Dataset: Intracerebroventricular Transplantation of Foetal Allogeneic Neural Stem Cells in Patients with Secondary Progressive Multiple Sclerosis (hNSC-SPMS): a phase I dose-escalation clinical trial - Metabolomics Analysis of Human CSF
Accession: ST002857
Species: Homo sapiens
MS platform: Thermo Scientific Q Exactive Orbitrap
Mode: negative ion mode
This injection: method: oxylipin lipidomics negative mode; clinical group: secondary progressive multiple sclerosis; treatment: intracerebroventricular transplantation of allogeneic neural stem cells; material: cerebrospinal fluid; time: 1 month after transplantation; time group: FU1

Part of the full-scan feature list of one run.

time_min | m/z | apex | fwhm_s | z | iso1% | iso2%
3.60 | 361.0635 | 5.8e4 | 3 | - | - | -
3.60 | 164.8945 | 4.6e4 | 25 | - | - | -
3.60 | 243.0175 | 2.7e4 | 2 | - | - | -
3.60 | 223.6769 | 2.5e4 | 5 | - | - | -
3.60 | 103.9188 | 2.3e4 | 16 | - | - | -
3.60 | 208.9757 | 2.1e4 | 3 | - | - | -
3.60 | 127.0752 | 2.1e4 | 16 | - | - | -
3.60 | 224.6712 | 2.0e4 | 4 | - | - | -
3.61 | 221.0817 | 2.6e5 | 5 | 1 | 11 | -
3.61 | 601.3230 | 7.7e4 | 3 | 1 | 28 | -
3.61 | 153.0910 | 2.0e4 | 28 | - | - | -
3.62 | 325.2495 | 5.5e4 | 3 | - | - | -
3.62 | 168.1020 | 3.7e4 | 47 | - | - | -
3.62 | 289.0691 | 3.4e4 | 5 | - | - | -
3.63 | 419.0509 | 4.5e4 | 3 | - | - | -
3.63 | 533.2390 | 2.6e4 | 3 | - | - | -
3.63 | 445.2960 | 2.5e5 | 3 | 1 | 31 | -
3.63 | 513.2835 | 4.5e4 | 2 | - | - | -
3.63 | 427.0321 | 3.2e4 | 2 | - | - | -
3.63 | 127.0387 | 2.8e4 | 11 | - | - | -
3.63 | 283.1339 | 2.2e4 | 1 | - | - | -
3.64 | 118.9255 | 4.5e4 | 1 | - | - | -
3.64 | 150.0118 | 5.4e4 | 3 | - | - | -
3.64 | 223.1194 | 2.3e4 | 6 | - | - | -
3.65 | 167.0192 | 1.6e5 | 3 | - | - | -
3.65 | 151.0053 | 1.1e5 | 3 | - | - | -
3.65 | 286.0645 | 7.5e4 | 3 | - | - | -
3.65 | 225.1127 | 5.5e4 | 3 | - | - | -
3.65 | 287.0618 | 5.1e4 | 3 | - | - | -
3.65 | 150.9877 | 4.3e4 | 3 | - | - | -
3.66 | 251.1288 | 3.2e4 | 2 | - | - | -
3.66 | 195.1384 | 3.1e5 | 3 | 1 | 13 | -
3.66 | 239.1284 | 2.0e5 | 3 | 1 | 12 | -
3.66 | 307.1166 | 3.7e4 | 2 | - | - | -
3.66 | 583.2567 | 3.1e4 | 2 | - | - | -
3.66 | 193.0863 | 2.7e4 | 3 | - | - | -
3.67 | 199.1332 | 8.7e4 | 28 | - | - | -
3.67 | 269.1312 | 5.6e4 | 5 | - | - | -
3.67 | 401.2542 | 2.3e4 | 4 | - | - | -
3.67 | 118.9255 | 5.1e4 | 3 | - | - | -
3.67 | 204.9399 | 2.7e4 | 23 | - | - | -
3.67 | 377.1580 | 2.5e4 | 2 | - | - | -
3.68 | 309.1708 | 1.9e5 | 2 | 1 | 22 | -
3.68 | 209.1541 | 6.4e4 | 3 | - | - | -
3.68 | 227.0917 | 2.4e4 | 18 | - | - | -
3.68 | 207.1134 | 2.1e4 | 8 | - | - | -
3.68 | 343.2125 | 2.0e4 | 4 | - | - | -
3.68 | 198.9409 | 2.0e4 | 16 | - | - | -
3.69 | 451.0226 | 4.6e4 | 2 | 1 | 40 | -
3.70 | 448.3071 | 2.8e4 | 2 | - | - | -
3.71 | 501.2043 | 6.0e4 | 4 | - | - | -
3.71 | 223.3752 | 1.2e5 | 2 | - | - | -
3.71 | 239.4448 | 5.9e4 | 2 | - | - | -
3.71 | 295.1339 | 2.6e4 | 1 | - | - | -
3.72 | 273.1708 | 4.2e4 | 7 | - | - | -
3.72 | 160.9727 | 2.7e4 | 36 | - | - | -
3.72 | 346.1775 | 2.1e4 | 2 | - | - | -
3.72 | 223.1211 | 2.0e4 | 10 | - | - | -
3.72 | 315.1369 | 1.9e5 | 2 | 1 | 20 | -
3.72 | 329.2334 | 1.9e5 | 3 | 1 | 21 | -
3.72 | 227.1650 | 7.7e4 | 36 | 1 | 17 | -
3.72 | 411.1580 | 6.8e4 | 20 | 1 | 26 | 29
3.72 | 626.1073 | 3.3e4 | 3 | - | - | -
3.72 | 423.1926 | 2.7e4 | 26 | - | - | -
3.72 | 257.1030 | 2.5e4 | 4 | - | - | -
3.72 | 315.0215 | 2.5e4 | 2 | - | - | -
3.72 | 267.1604 | 2.3e4 | 13 | - | - | -
3.73 | 301.0231 | 3.0e5 | 2 | - | - | -
3.73 | 367.0293 | 2.3e5 | 2 | 1 | 19 | 44
3.73 | 255.2329 | 2.0e5 | 4 | 1 | 19 | -
3.73 | 103.0387 | 1.8e5 | 50 | - | - | -
3.73 | 558.1192 | 1.6e5 | 2 | 1 | 29 | -
3.73 | 503.2288 | 1.5e5 | 2 | 1 | 26 | -
3.73 | 241.0023 | 1.3e5 | 2 | - | - | -
3.73 | 159.9746 | 1.2e5 | 55 | - | - | -
3.73 | 282.9948 | 1.2e5 | 2 | - | - | -
3.73 | 301.0058 | 1.0e5 | 3 | 1 | 20 | -
3.73 | 259.0130 | 9.2e4 | 2 | - | - | -
3.73 | 421.0845 | 7.4e4 | 2 | - | - | -
3.73 | 131.0701 | 6.3e4 | 35 | - | - | -
3.73 | 283.2643 | 5.8e4 | 4 | - | - | -
3.73 | 669.4378 | 5.5e4 | 2 | 1 | 50 | -
3.73 | 284.9743 | 5.4e4 | 1 | - | - | -
3.73 | 554.1249 | 4.7e4 | 2 | - | - | -
3.73 | 559.0878 | 4.0e4 | 2 | - | - | -
3.73 | 345.2283 | 3.5e4 | 2 | - | - | -
3.73 | 658.1336 | 3.3e4 | 2 | - | - | -
3.73 | 318.0363 | 2.9e4 | 2 | - | - | -
3.73 | 435.0994 | 2.4e4 | 1 | - | - | -
3.73 | 397.2210 | 2.4e4 | 2 | - | - | -
3.73 | 111.0074 | 2.2e4 | 31 | - | - | -
3.73 | 502.2084 | 2.2e4 | 3 | - | - | -
3.73 | 548.0906 | 2.2e4 | 2 | - | - | -
3.73 | 243.1238 | 2.2e4 | 31 | - | - | -
3.73 | 253.1441 | 2.0e4 | 20 | - | - | -
3.74 | 375.0245 | 3.0e5 | 2 | 1 | 27 | 16
3.74 | 357.0140 | 2.8e5 | 2 | 1 | 22 | 16
3.74 | 283.1105 | 2.2e5 | 2 | 1 | 13 | -
3.74 | 315.0580 | 1.5e5 | 3 | - | - | -
3.74 | 243.0179 | 7.1e4 | 2 | - | - | -
